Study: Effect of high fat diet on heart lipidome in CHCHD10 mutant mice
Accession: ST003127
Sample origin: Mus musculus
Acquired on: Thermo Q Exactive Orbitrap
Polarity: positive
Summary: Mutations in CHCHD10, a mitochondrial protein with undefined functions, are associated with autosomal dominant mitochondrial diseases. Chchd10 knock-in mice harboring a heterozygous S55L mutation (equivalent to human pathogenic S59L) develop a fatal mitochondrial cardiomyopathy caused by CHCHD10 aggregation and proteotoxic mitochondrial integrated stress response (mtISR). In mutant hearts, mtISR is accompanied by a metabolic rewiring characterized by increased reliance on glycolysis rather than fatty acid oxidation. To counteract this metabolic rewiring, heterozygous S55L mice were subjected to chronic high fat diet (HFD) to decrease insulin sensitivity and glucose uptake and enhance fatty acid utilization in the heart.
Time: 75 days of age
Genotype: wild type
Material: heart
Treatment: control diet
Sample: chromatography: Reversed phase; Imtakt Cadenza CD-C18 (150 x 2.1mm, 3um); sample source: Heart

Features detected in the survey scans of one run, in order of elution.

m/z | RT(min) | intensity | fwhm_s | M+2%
961.818 | 24.84 | 1.9e6 | 10 | -
936.837 | 24.88 | 3.7e6 | 8 | -
904.757 | 24.90 | 5.5e6 | 12 | -
879.908 | 24.90 | 5.3e6 | 8 | -
926.764 | 24.90 | 2.5e6 | 16 | -
879.933 | 24.90 | 1.9e6 | 10 | -
922.876 | 24.92 | 5.3e6 | 12 | -
605.500 | 24.92 | 1.4e6 | 11 | -
863.790 | 24.92 | 1.1e6 | 10 | -
936.889 | 24.94 | 5.8e6 | 11 | 18
899.744 | 24.94 | 3.5e6 | 14 | 31
925.759 | 24.96 | 4.2e6 | 17 | -
857.755 | 24.96 | 3.2e6 | 11 | -
764.574 | 24.96 | 1.5e6 | 164 | -
581.540 | 24.96 | 1.2e6 | 10 | -
388.342 | 24.96 | 1.1e6 | 16 | -
716.630 | 24.98 | 8.1e5 | 6 | -
838.782 | 24.98 | 8.0e5 | 6 | -
873.727 | 24.98 | 7.4e5 | 7 | -
383.367 | 24.98 | 3.2e5 | 8 | -
978.846 | 25.00 | 7.0e5 | 13 | -
912.835 | 25.02 | 3.7e6 | 17 | -
938.852 | 25.02 | 3.0e6 | 12 | -
1034.907 | 25.02 | 1.7e6 | 17 | -
1130.010 | 25.02 | 1.6e6 | 11 | -
1129.008 | 25.02 | 1.2e6 | 16 | -
860.806 | 25.04 | 4.6e6 | 10 | -
1102.993 | 25.04 | 1.4e6 | 16 | -
371.357 | 25.04 | 9.0e5 | 7 | -
987.831 | 25.04 | 6.9e5 | 12 | -
968.747 | 25.04 | 6.6e5 | 6 | -
834.789 | 25.06 | 3.4e6 | 10 | -
970.878 | 25.06 | 2.7e6 | 14 | -
923.799 | 25.06 | 1.7e6 | 8 | -
887.826 | 25.06 | 1.5e6 | 12 | -
692.632 | 25.06 | 1.3e6 | 8 | -
996.892 | 25.06 | 1.0e6 | 16 | -
671.572 | 25.06 | 1.0e6 | 7 | -
1155.024 | 25.06 | 9.1e5 | 13 | -
672.577 | 25.06 | 7.4e5 | 5 | -
1076.976 | 25.06 | 7.0e5 | 11 | -
797.741 | 25.06 | 5.7e5 | 30 | -
1181.040 | 25.06 | 5.4e5 | 8 | -
550.490 | 25.06 | 3.4e5 | 6 | -
976.832 | 25.06 | 3.1e5 | 7 | -
806.568 | 25.08 | 4.3e6 | 6 | 27
855.739 | 25.08 | 3.8e6 | 16 | -
866.815 | 25.08 | 3.0e6 | 13 | 26
810.599 | 25.08 | 2.9e6 | 14 | 20
907.774 | 25.08 | 2.7e6 | 36 | -
760.584 | 25.08 | 2.6e6 | 7 | -
788.615 | 25.08 | 2.6e6 | 6 | -
786.600 | 25.08 | 2.1e6 | 7 | -
835.603 | 25.08 | 1.8e6 | 8 | -
782.568 | 25.08 | 1.3e6 | 6 | -
812.655 | 25.08 | 1.1e6 | 17 | -
897.783 | 25.08 | 1.0e6 | 12 | -
768.553 | 25.08 | 9.0e5 | 19 | -
896.769 | 25.08 | 8.1e5 | 27 | -
795.725 | 25.08 | 8.1e5 | 16 | -
793.557 | 25.08 | 7.8e5 | 20 | -
948.800 | 25.08 | 7.4e5 | 11 | -
795.627 | 25.08 | 7.1e5 | 13 | -
784.583 | 25.08 | 7.1e5 | 4 | -
808.774 | 25.08 | 6.9e5 | 7 | -
759.571 | 25.08 | 6.7e5 | 5 | -
832.582 | 25.08 | 5.7e5 | 5 | -
870.755 | 25.08 | 5.6e5 | 6 | -
844.737 | 25.08 | 4.8e5 | 28 | -
829.724 | 25.08 | 4.2e5 | 14 | -
1061.926 | 25.08 | 3.9e5 | 10 | -
636.555 | 25.08 | 3.6e5 | 8 | -
792.707 | 25.08 | 3.5e5 | 16 | -
627.534 | 25.08 | 3.4e5 | 5 | -
881.757 | 25.10 | 4.9e6 | 14 | -
589.555 | 25.10 | 1.7e6 | 8 | -
897.731 | 25.10 | 7.5e5 | 11 | -
827.709 | 25.10 | 5.6e5 | 11 | -
676.998 | 25.10 | 4.9e5 | 11 | -
1091.919 | 25.10 | 4.7e5 | 6 | -
818.721 | 25.10 | 3.9e5 | 34 | -
966.731 | 25.12 | 4.0e5 | 7 | -
804.779 | 25.12 | 3.9e5 | 6 | -
888.836 | 25.14 | 5.7e6 | 10 | 12
563.539 | 25.14 | 4.3e6 | 8 | -
1042.971 | 25.14 | 1.8e6 | 8 | 30
1028.955 | 25.14 | 1.7e6 | 8 | -
867.776 | 25.14 | 1.2e6 | 8 | -
841.760 | 25.14 | 1.2e6 | 6 | -
845.794 | 25.14 | 9.3e5 | 7 | -
979.805 | 25.14 | 7.0e5 | 11 | -
718.648 | 25.14 | 5.8e5 | 8 | -
871.714 | 25.14 | 5.5e5 | 13 | -
893.794 | 25.14 | 5.3e5 | 7 | -
796.630 | 25.14 | 3.8e5 | 10 | -
751.561 | 25.14 | 3.3e5 | 8 | -
529.439 | 25.14 | 3.0e5 | 5 | -
680.480 | 25.14 | 2.8e5 | 135 | -
963.833 | 25.16 | 5.0e6 | 8 | 14
531.408 | 25.16 | 2.0e6 | 164 | -
